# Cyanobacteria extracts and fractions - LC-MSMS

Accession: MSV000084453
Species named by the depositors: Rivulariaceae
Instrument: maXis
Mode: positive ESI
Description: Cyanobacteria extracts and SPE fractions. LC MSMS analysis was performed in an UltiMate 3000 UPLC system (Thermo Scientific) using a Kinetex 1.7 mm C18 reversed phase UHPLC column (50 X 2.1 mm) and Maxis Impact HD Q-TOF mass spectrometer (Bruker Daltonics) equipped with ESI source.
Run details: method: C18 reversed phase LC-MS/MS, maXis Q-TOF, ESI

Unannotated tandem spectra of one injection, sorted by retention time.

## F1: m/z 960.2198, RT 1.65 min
{"masses": [339.1831,340.1854,341.1986,342.1994,343.2133,357.1949,358.2115,644.0109,645.0135,646.0249],
 "heights": [57,13,36,8,6,6,3,100,11,6]}

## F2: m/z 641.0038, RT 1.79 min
{"masses": [325.2029,327.2265,518.0012,582.0175,602.0262,603.0161,622.0232,639.0061],
 "heights": [10,18,10,10,100,14,9,8]}

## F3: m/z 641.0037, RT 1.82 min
{"masses": [325.1982,327.2219,602.0236,603.0150,622.0286,637.9911,641.0057],
 "heights": [22,25,100,12,31,16,29]}

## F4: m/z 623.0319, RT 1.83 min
{"masses": [393.9635,413.9709,415.9673,455.9836,475.9899,477.9855,540.0045,541.0079,558.0153,623.0323],
 "heights": [20,13,12,16,19,36,87,10,26,100]}

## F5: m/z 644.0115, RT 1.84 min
{"masses": [158.9439,308.0130,317.9875,327.2199,446.8541,482.8796,582.0065,602.0251,622.0258,644.0103],
 "heights": [5,4,4,8,4,4,5,30,10,100]}

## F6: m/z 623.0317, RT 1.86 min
{"masses": [331.9443,393.9638,413.9702,415.9666,455.9839,475.9894,477.9852,540.0043,558.0146,623.0316],
 "heights": [9,16,11,11,15,18,31,79,23,100]}

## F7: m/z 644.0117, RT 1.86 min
{"masses": [341.2034,410.8381,518.0085,538.0154,602.0207,644.0115],
 "heights": [7,5,5,5,58,100]}

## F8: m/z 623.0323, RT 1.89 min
{"masses": [331.9438,393.9642,413.9700,415.9660,455.9823,475.9887,477.9854,540.0043,558.0149,623.0317],
 "heights": [10,19,12,12,16,18,31,82,28,100]}

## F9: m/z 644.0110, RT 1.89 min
{"masses": [328.2223,378.9294,602.0203,622.0264,644.0117],
 "heights": [4,4,33,5,100]}

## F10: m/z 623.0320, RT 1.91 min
{"masses": [393.9640,413.9691,415.9664,455.9820,475.9898,477.9850,540.0042,541.0068,558.0154,623.0318],
 "heights": [18,11,11,16,17,30,83,10,25,100]}

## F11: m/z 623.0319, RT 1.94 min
{"masses": [393.9635,413.9703,415.9660,455.9823,475.9895,477.9859,540.0039,541.0062,558.0156,623.0312],
 "heights": [17,12,12,15,16,30,82,10,29,100]}

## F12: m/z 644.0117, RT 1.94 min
{"masses": [325.2054,327.1839,327.2128,411.9783,518.0038,582.0250,602.0258,603.0278,622.0212,644.0103],
 "heights": [7,7,9,6,6,6,42,11,17,100]}

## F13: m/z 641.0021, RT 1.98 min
{"masses": [325.2048,339.1818,391.0904,392.9330,602.0181,622.0250],
 "heights": [39,18,19,17,100,34]}

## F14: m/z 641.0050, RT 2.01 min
{"masses": [325.2085,327.1855,327.2259,339.1841,358.1883,366.8730,455.9795,602.0245,603.0214],
 "heights": [18,16,18,31,14,14,18,100,40]}

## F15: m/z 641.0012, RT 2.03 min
{"masses": [327.2193,339.1806,456.8772,463.9536,498.8176,582.0087,602.0212,603.0308,622.0302],
 "heights": [22,21,17,23,16,26,100,38,22]}

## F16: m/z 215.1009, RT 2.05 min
{"masses": [84.9298,94.0005,95.0220,105.0431,106.0478,130.9857,133.9018,136.9052,141.0005,154.9263],
 "heights": [14,29,7,100,8,5,5,6,7,5]}

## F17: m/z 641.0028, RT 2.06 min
{"masses": [204.1371,325.2013,327.2255,490.8458,510.9106,512.7997,602.0220,603.0148,641.0051],
 "heights": [17,19,15,20,16,13,100,15,22]}

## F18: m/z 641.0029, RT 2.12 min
{"masses": [325.2001,341.1986,516.8568,602.0239],
 "heights": [12,15,11,100]}

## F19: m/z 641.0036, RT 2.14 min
{"masses": [323.1914,325.2000,341.2031,371.8656,602.0215,603.0230],
 "heights": [8,22,9,8,100,18]}

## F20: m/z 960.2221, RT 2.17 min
{"masses": [339.1849,340.1880,341.2015,342.2072,343.2128,357.1964,358.2003,644.0112,645.0092,749.7322],
 "heights": [58,12,23,6,3,11,3,100,10,3]}

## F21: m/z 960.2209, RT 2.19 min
{"masses": [90.9512,339.1843,340.1835,341.1992,342.2054,343.2126,357.1945,358.1967,644.0110,645.0142],
 "heights": [3,52,12,31,5,5,7,3,100,11]}

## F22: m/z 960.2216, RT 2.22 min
{"masses": [339.1845,340.1841,341.1983,342.2027,343.2246,357.1927,358.2025,622.0250,644.0111,645.0065],
 "heights": [50,14,34,5,3,8,3,3,100,13]}

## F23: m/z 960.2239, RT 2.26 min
{"masses": [339.1829,340.1875,341.1998,342.2006,343.2118,357.1975,642.9633,644.0110,645.0172,646.0154],
 "heights": [58,11,32,13,4,13,4,100,9,6]}

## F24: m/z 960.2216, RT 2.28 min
{"masses": [339.1843,340.1889,341.1995,342.1964,343.2127,357.1969,358.2061,622.0218,644.0101,645.0182],
 "heights": [79,18,38,5,4,13,4,5,100,23]}

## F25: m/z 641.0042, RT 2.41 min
{"masses": [147.0964,325.2066,327.2168,357.1889,429.8396,431.8451,602.0170,622.0270,637.9847,638.9970],
 "heights": [18,37,23,18,19,25,100,31,37,21]}

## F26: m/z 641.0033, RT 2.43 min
{"masses": [325.2056,327.2199,429.8561,431.8410,582.0133,602.0193,603.0206,622.0331,637.9924,639.0001],
 "heights": [27,27,28,29,27,100,55,57,73,34]}

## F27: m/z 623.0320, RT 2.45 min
{"masses": [393.9638,413.9720,415.9673,455.9835,475.9896,477.9854,540.0038,541.0070,558.0153,623.0317],
 "heights": [21,12,12,15,19,33,86,10,27,100]}

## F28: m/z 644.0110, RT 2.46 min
{"masses": [325.1987,326.2088,327.2194,582.0083,602.0209,603.0295,622.0326,639.9461,640.9960,644.0100],
 "heights": [8,6,7,5,18,7,8,5,5,100]}

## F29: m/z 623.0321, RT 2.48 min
{"masses": [393.9633,413.9700,415.9661,455.9836,475.9900,477.9858,540.0040,541.0079,558.0145,623.0320],
 "heights": [16,11,9,14,17,29,80,9,23,100]}

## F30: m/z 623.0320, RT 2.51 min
{"masses": [331.9435,393.9634,413.9713,415.9666,455.9835,475.9894,477.9854,540.0039,558.0146,623.0314],
 "heights": [9,17,11,10,17,16,31,77,26,100]}

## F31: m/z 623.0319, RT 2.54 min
{"masses": [393.9637,413.9716,415.9662,455.9833,475.9902,477.9854,540.0038,541.0063,558.0144,623.0317],
 "heights": [19,12,12,15,18,33,81,11,27,100]}

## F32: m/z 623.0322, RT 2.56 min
{"masses": [331.9440,393.9636,413.9711,415.9680,455.9837,475.9901,477.9857,540.0040,558.0152,623.0318],
 "heights": [11,21,13,12,18,19,32,89,29,100]}

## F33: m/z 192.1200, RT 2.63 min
{"masses": [91.0249,92.0288,109.0375,119.0242,120.0269,133.0524,135.0215,140.0020,141.9422,192.1220],
 "heights": [61,5,15,100,8,4,7,4,4,6]}

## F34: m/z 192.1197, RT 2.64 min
{"masses": [74.8999,91.0254,92.0293,98.9751,100.0493,107.0219,109.0375,119.0236,120.0264,192.1205],
 "heights": [3,86,4,3,4,9,15,100,8,6]}

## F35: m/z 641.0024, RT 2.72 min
{"masses": [304.8895,350.1136,453.1893,590.7090,591.7180,602.0246,603.0331,622.0282],
 "heights": [16,14,20,17,27,100,34,29]}

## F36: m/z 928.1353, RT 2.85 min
{"masses": [158.9470,271.1169,272.1199,307.0962,308.0991,309.0936,310.0994,644.0147],
 "heights": [1,6,1,100,15,29,4,5]}

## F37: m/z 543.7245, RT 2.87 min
{"masses": [112.0607,114.0666,120.0555,142.0633,150.0684,227.9859,229.9856,230.9879,268.1173,341.6898],
 "heights": [23,30,25,37,25,77,100,21,27,19]}

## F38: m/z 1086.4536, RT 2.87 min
{"masses": [215.1021,229.9838,243.1005,268.1169,409.2037,498.1003,499.1103,500.0971,1084.4515,1086.4545],
 "heights": [7,10,6,8,15,15,6,23,100,93]}

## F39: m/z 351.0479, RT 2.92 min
{"masses": [95.0573,109.0380,113.0323,121.0393,123.0552,129.0443,141.0678,148.0653,271.1197,351.0466],
 "heights": [28,95,24,20,66,40,44,16,54,100]}

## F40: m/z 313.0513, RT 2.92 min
{"masses": [91.0254,105.0429,117.0437,128.0377,129.0450,131.0602,143.0626,145.0776,157.0794,167.0632],
 "heights": [65,55,46,56,100,44,88,48,74,42]}

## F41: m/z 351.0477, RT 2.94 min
{"masses": [95.0580,109.0380,120.8513,123.0556,137.0714,141.0682,143.0628,165.0699,271.1183,351.0480],
 "heights": [29,93,28,88,39,59,23,32,46,100]}

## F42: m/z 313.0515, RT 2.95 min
{"masses": [91.0253,105.0429,117.0434,119.0602,128.0369,129.0462,131.0618,142.0536,143.0624,145.0775],
 "heights": [47,56,48,48,56,100,44,50,77,43]}

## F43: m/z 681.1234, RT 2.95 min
{"masses": [123.0543,141.0668,271.1178,272.1213,351.0468,352.0523,353.0463,353.1758,354.0502,355.1789],
 "heights": [1,2,12,2,100,17,89,1,12,2]}

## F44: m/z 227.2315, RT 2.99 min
{"masses": [101.0806,105.0065,105.0469,115.0960,118.8536,120.8518,130.1347,157.1484,171.1655,227.2322],
 "heights": [5,5,4,3,8,4,13,21,18,100]}

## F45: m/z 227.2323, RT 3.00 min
{"masses": [84.9305,101.0797,118.8544,120.8564,130.1341,153.8717,157.1483,171.1655,184.1871,227.2318],
 "heights": [6,5,5,5,15,4,21,17,4,100]}

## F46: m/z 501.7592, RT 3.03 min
{"masses": [136.0886,181.1163,198.0500,199.0538,199.0904,200.0488,200.1468,487.7587,488.2595,488.7574],
 "heights": [12,16,100,13,40,25,19,38,25,12]}

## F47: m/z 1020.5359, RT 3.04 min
{"masses": [198.0498,209.1111,434.1787,435.1836,436.1759,1002.5223,1003.5273,1004.5245,1005.5269,1020.5353],
 "heights": [1,1,4,1,1,13,8,4,3,100]}

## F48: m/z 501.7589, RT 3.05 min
{"masses": [88.0457,154.1369,181.1155,198.0490,199.0911,200.0469,200.1481,209.1111,487.7650,488.7589],
 "heights": [14,13,14,100,27,34,26,16,19,17]}

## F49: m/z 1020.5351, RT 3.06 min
{"masses": [198.0533,434.1780,435.1768,436.1784,438.2431,1002.5283,1003.5240,1004.5194,1005.5331,1020.5343],
 "heights": [2,5,2,3,2,14,8,8,5,100]}

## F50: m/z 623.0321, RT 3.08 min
{"masses": [331.9450,393.9640,413.9711,415.9662,455.9828,475.9897,477.9853,540.0039,558.0156,623.0318],
 "heights": [10,20,11,12,17,19,33,81,30,100]}

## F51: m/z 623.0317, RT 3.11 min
{"masses": [393.9635,413.9709,415.9665,455.9821,475.9889,477.9850,540.0038,541.0067,558.0156,623.0322],
 "heights": [21,13,12,18,20,35,94,11,30,100]}

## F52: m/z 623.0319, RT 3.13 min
{"masses": [331.9440,393.9639,413.9716,415.9656,455.9834,475.9896,477.9856,540.0034,558.0153,623.0317],
 "heights": [12,20,14,12,18,19,37,88,29,100]}

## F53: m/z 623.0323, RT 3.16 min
{"masses": [331.9434,393.9643,413.9700,415.9660,455.9827,475.9896,477.9851,540.0043,558.0146,623.0322],
 "heights": [12,19,13,11,17,19,32,83,27,100]}

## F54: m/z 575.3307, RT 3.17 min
{"masses": [140.0837,141.0860,150.0689,168.0828,181.1143,209.1110,251.1273,334.1672,351.1950,352.1766],
 "heights": [100,12,68,62,20,21,17,27,12,14]}

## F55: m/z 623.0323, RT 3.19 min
{"masses": [331.9448,393.9635,413.9716,415.9673,455.9836,475.9902,477.9846,540.0039,558.0153,623.0319],
 "heights": [10,18,12,12,15,21,33,88,27,100]}

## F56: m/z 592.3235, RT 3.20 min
{"masses": [140.0837,150.0694,168.0821,215.1020,243.0996,295.1560,334.1684,352.1790,451.2508,557.3080],
 "heights": [100,65,82,16,20,19,29,14,18,12]}

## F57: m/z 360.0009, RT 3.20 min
{"masses": [145.0774,155.0622,205.9892,338.8990,357.1910,358.1962],
 "heights": [49,49,54,62,100,66]}

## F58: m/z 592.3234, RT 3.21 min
{"masses": [140.0841,150.0700,168.0814,187.1007,212.1190,215.0999,251.1258,295.1592,334.1680,436.2391],
 "heights": [100,54,66,12,11,12,18,13,29,13]}

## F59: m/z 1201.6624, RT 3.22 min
{"masses": [150.0691,168.0813,243.0973,334.1676,420.1855,421.1905,1183.6510,1184.6506,1185.6561,1201.6641],
 "heights": [13,20,12,13,52,10,100,67,25,16]}

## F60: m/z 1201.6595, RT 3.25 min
{"masses": [150.0682,243.0955,334.1640,420.1859,421.1875,748.4034,1183.6501,1184.6555,1185.6584,1201.6587],
 "heights": [28,15,11,28,20,11,100,66,31,18]}

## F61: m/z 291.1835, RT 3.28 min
{"masses": [93.0437,111.0538,121.0751,123.0549,149.0734,151.0532,152.0558,175.0929,189.1082,207.1212],
 "heights": [8,28,6,22,6,100,9,6,26,24]}

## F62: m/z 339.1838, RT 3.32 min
{"masses": [105.0425,129.0435,130.9859,131.0606,133.0753,140.0497,159.0966,183.0977,195.0693,215.0559],
 "heights": [75,91,64,80,74,66,70,70,74,100]}

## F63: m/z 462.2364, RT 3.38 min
{"masses": [196.1171,232.0941,233.0974,234.0914,235.0947,462.2366],
 "heights": [2,100,16,38,4,60]}

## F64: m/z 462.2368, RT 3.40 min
{"masses": [105.0427,186.1180,225.0217,232.0946,233.0963,234.0925,235.0973,400.2565,460.2839,462.2369],
 "heights": [6,2,2,100,17,30,4,8,13,50]}

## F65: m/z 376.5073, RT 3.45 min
{"masses": [130.9787,148.9917,149.0720,163.1257,238.2027,270.2294,271.2341,331.2094,339.1875,374.1895],
 "heights": [4,5,3,3,11,100,22,3,3,5]}

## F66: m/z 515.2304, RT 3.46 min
{"masses": [150.0692,308.1186,309.1214,354.1466,448.1804,456.6940,457.1913,506.2260,506.7317,515.2308],
 "heights": [100,66,13,16,12,13,12,25,16,88]}

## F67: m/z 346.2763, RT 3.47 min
{"masses": [93.0409,95.0572,107.0584,119.0614,126.0777,127.0816,133.0762,135.0931,226.2004,346.2755],
 "heights": [6,5,4,8,100,4,5,5,36,31]}

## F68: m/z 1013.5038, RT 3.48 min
{"masses": [313.1630,339.1820,341.1992,642.3020,643.9958,995.4916,1009.5626,1010.5781,1011.5563,1013.4998],
 "heights": [5,6,6,5,5,5,8,10,5,100]}

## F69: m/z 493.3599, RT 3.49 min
{"masses": [70.0337,99.0527,116.0455,117.0473,133.0749,158.0596,203.1247,416.2749,434.2855,493.3603],
 "heights": [7,7,29,7,6,20,12,6,10,100]}

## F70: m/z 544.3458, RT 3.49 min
{"masses": [137.0365,144.0786,231.1599,236.1345,249.1702,277.1677,278.1719,512.3188,513.3190,544.3461],
 "heights": [8,4,3,11,5,16,4,40,9,100]}

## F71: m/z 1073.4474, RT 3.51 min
{"masses": [215.1012,243.0981,308.1498,326.1611,327.1638,439.2494,440.2524,498.0990,499.1028,500.0975],
 "heights": [23,53,84,100,19,92,24,75,20,71]}

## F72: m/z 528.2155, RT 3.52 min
{"masses": [114.0651,142.0631,170.0762,215.1016,227.9856,229.9843,298.1647,308.1501,326.1615,376.7130],
 "heights": [57,86,98,53,98,100,35,60,41,55]}

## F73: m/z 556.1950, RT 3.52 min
{"masses": [227.9859,229.9839,378.1598,386.0316,388.0287,534.1807,545.2393,546.1907,547.1882,556.1949],
 "heights": [42,45,12,21,22,13,16,13,14,100]}

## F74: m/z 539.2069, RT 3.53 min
{"masses": [114.0656,142.0636,170.0761,215.1013,227.9859,229.9840,243.0983,298.1660,308.1496,376.7120],
 "heights": [58,88,83,45,71,100,33,36,65,50]}

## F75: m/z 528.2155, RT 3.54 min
{"masses": [114.0659,142.0620,170.0753,215.1017,227.9860,229.9838,298.1627,308.1503,326.1595,376.7130],
 "heights": [41,69,100,65,85,78,45,38,38,53]}

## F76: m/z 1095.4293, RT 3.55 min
{"masses": [150.0693,308.1492,386.1989,387.2091,467.2483,580.3318,1049.3926,1077.4020,1093.4310,1095.4294],
 "heights": [4,10,16,2,3,6,2,3,88,100]}

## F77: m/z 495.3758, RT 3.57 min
{"masses": [116.0451,158.0597,175.1275,243.1963,244.2006,418.2884,419.2966,477.3645,478.3683,495.3747],
 "heights": [38,23,8,11,6,37,12,67,24,100]}

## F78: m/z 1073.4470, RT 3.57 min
{"masses": [243.0978,308.1509,326.1610,327.1645,439.2499,440.2546,498.0993,499.1018,500.0958,1071.3903],
 "heights": [42,77,96,19,100,26,65,21,69,19]}

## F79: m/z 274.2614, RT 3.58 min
{"masses": [70.0346,88.0462,99.9592,102.0627,106.0593,107.0631,136.9527,140.8937,256.2499,274.2611],
 "heights": [4,4,4,5,10,2,2,3,19,100]}

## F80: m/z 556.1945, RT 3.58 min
{"masses": [140.0834,150.0703,227.9858,229.9852,386.0352,388.0310,525.1793,534.1771,545.2322,556.1935],
 "heights": [19,26,52,54,26,24,19,24,23,100]}

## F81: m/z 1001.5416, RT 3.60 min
{"masses": [140.0838,168.0812,243.0982,251.1248,334.1665,335.1707,420.1869,447.2547,448.2577,983.5303],
 "heights": [20,37,16,18,100,20,42,65,17,17]}

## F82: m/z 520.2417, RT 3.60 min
{"masses": [140.0847,150.0689,299.1273,308.1179,309.1226,359.1601,461.6989,462.2004,511.2363,520.2415],
 "heights": [8,60,9,33,11,18,19,11,15,100]}

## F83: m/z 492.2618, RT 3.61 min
{"masses": [70.0332,140.0836,150.0694,168.0811,170.0761,215.1024,251.1249,252.1566,280.1529,334.1672],
 "heights": [28,100,75,55,28,26,32,31,39,28]}

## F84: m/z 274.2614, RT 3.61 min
{"masses": [88.0468,102.0628,106.0589,136.9511,170.9350,188.9460,212.2193,256.2506,257.2537,274.2616],
 "heights": [12,4,6,3,3,3,3,15,3,100]}

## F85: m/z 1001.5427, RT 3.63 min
{"masses": [140.0840,168.0813,243.0978,251.1253,334.1664,335.1687,420.1856,447.2545,448.2590,733.3946],
 "heights": [25,38,17,23,100,19,45,56,16,14]}

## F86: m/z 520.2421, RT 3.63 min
{"masses": [150.0688,308.1182,309.1194,359.1602,373.1578,461.7009,462.2031,511.2359,511.7384,520.2419],
 "heights": [78,51,12,23,12,20,13,16,11,100]}

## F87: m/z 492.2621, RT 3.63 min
{"masses": [70.0330,140.0837,150.0688,168.0814,170.0766,251.1232,252.1552,280.1500,295.1557,334.1667],
 "heights": [23,100,78,40,21,36,29,31,27,22]}

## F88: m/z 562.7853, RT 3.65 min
{"masses": [140.0838,150.0691,151.0725,168.0816,170.0768,181.1141,186.0935,215.1015,403.1915,417.2077],
 "heights": [100,88,15,97,19,15,22,28,19,20]}

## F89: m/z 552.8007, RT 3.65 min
{"masses": [136.0888,140.0844,150.0692,168.0817,181.1150,209.1109,251.1253,334.1658,417.2067,436.2385],
 "heights": [16,100,75,99,34,17,24,20,40,21]}

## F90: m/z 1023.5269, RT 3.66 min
{"masses": [150.0703,268.1155,354.1933,409.2026,420.1871,421.1860,427.2113,467.2812,864.4175,1023.5248],
 "heights": [18,9,10,21,42,11,7,6,7,100]}

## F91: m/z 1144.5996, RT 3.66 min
{"masses": [168.0813,243.0983,386.2009,420.1869,422.2221,580.7792,959.4936,1124.5739,1141.5726,1144.6002],
 "heights": [7,8,8,16,7,6,14,10,6,100]}

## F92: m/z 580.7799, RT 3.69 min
{"masses": [140.0839,150.0694,168.0810,274.1318,429.6847,479.2203,488.2254,488.7272,489.2278,580.7795],
 "heights": [6,19,4,7,6,6,100,56,18,35]}

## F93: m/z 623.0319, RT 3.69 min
{"masses": [393.9640,413.9714,415.9673,455.9835,475.9891,477.9849,540.0040,541.0071,558.0153,623.0323],
 "heights": [15,10,10,14,15,27,74,9,25,100]}

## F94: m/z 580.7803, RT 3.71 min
{"masses": [150.0693,274.1308,429.6834,430.1851,479.2194,488.2252,488.7268,489.2280,489.7291,580.7803],
 "heights": [13,7,6,4,6,100,56,18,4,34]}

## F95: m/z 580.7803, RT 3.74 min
{"masses": [150.0694,274.1308,429.6838,479.2195,479.7209,488.2253,488.7268,489.2281,489.7287,580.7800],
 "heights": [13,7,6,6,4,100,56,18,4,34]}

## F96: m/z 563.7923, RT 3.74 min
{"masses": [136.0883,140.0840,150.0691,168.0817,181.1142,209.1116,251.1247,334.1664,417.2074,436.2383],
 "heights": [16,100,60,86,35,18,17,16,33,27]}

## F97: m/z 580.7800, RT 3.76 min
{"masses": [140.0838,150.0693,168.0813,274.1308,429.6833,479.2201,488.2253,488.7268,489.2282,580.7799],
 "heights": [5,14,4,8,7,6,100,60,18,34]}

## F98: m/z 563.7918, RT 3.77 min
{"masses": [70.0334,140.0838,150.0694,168.0816,181.1143,209.1118,251.1252,334.1669,417.2073,436.2380],
 "heights": [14,100,57,83,32,18,20,17,32,25]}

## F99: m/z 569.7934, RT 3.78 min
{"masses": [140.0838,150.0692,168.0816,170.0763,215.1012,243.0984,251.1244,334.1661,417.2077,436.2381],
 "heights": [100,65,91,19,36,20,20,21,41,25]}

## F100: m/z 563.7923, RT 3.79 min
{"masses": [140.0838,150.0694,168.0815,181.1143,209.1115,251.1252,295.1543,334.1678,417.2079,436.2378],
 "heights": [100,67,88,27,20,20,18,15,36,24]}
